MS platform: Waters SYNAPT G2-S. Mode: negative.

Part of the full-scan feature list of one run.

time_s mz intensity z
292 536.206 1.1e5 1
294 160.041 1.1e5 1
294 347.114 2.3e4 1
296 299.150 1.1e4 1
302 146.061 7.3e4 1
302 190.051 6.7e4 1
302 280.020 1.1e4 1
302 403.091 9.9e3 1
303 289.111 1.3e4 1
304 349.165 1.2e4 1
304 283.155 1.1e4 1
305 253.051 6.6e4 1
305 461.108 5.2e4 1
305 415.103 3.3e4 1
306 295.121 1.0e4 1
308 301.118 2.7e4 1
309 333.134 1.6e5 1
309 355.116 2.2e4 1
311 329.103 2.2e4 1
313 257.139 4.5e4 1
313 283.061 1.0e4 1
315 347.113 6.9e4 1
315 369.095 2.2e4 1
315 379.176 1.2e4 -
316 243.124 2.2e4 1
317 415.186 3.8e4 1
318 337.038 2.6e4 1
319 229.145 1.4e5 1
319 297.132 2.6e4 1
321 553.236 1.6e4 1
324 459.129 4.8e4 1
324 285.170 3.4e4 1
324 339.087 1.2e4 1
326 241.108 1.5e5 1
326 263.090 5.9e4 1
326 181.087 1.7e4 1
326 451.134 1.2e4 1
327 227.129 3.5e4 1
328 243.124 4.5e4 1
328 415.173 1.8e4 1
328 265.106 1.8e4 1
328 457.113 1.3e4 1
329 353.100 8.3e4 1
329 375.082 5.5e4 1
329 195.066 2.6e4 1
329 397.064 2.1e4 1
329 383.110 1.1e4 1
330 345.098 2.7e4 1
330 173.082 1.1e4 -
331 331.118 1.1e4 1
332 165.056 4.1e4 1
332 187.038 3.1e4 1
332 121.066 2.6e4 1
332 119.050 1.0e4 1
333 333.007 1.4e4 1
338 193.051 7.4e4 1
338 134.037 1.4e4 -
338 261.038 1.1e4 1
338 178.027 1.0e4 1
339 363.180 1.5e4 1
339 347.149 1.1e4 -
340 283.155 2.3e4 1
340 349.165 1.6e4 1
341 337.038 1.8e4 1
343 380.175 1.8e4 1
345 399.192 2.6e4 1
345 456.250 2.2e4 1
345 233.093 1.3e4 1
345 329.103 9.7e3 1
348 243.160 2.4e4 1
348 253.051 1.6e4 1
349 269.045 8.8e4 1
349 431.098 6.9e4 1
349 477.103 1.6e4 1
351 285.040 1.6e4 1
352 303.124 2.2e4 1
352 193.051 1.2e4 1
353 429.203 1.9e4 -
355 317.139 3.0e4 1
355 379.212 1.3e4 1
356 361.223 3.5e4 1
356 513.176 2.0e4 1
362 381.192 4.2e4 1
362 329.103 2.8e4 1
364 321.044 1.8e4 1
365 349.165 1.6e4 1
366 347.113 3.4e4 1
366 349.002 2.1e4 1
366 369.095 1.6e4 1
366 239.129 1.1e4 1
367 607.166 2.8e4 1
367 383.203 1.2e4 1
368 440.255 8.1e4 1
371 303.124 1.2e5 1
371 367.212 3.4e4 1
371 325.105 9.7e3 1
372 241.145 1.4e4 -
373 271.061 1.3e5 1
373 363.181 3.3e4 1
374 413.208 2.7e4 1
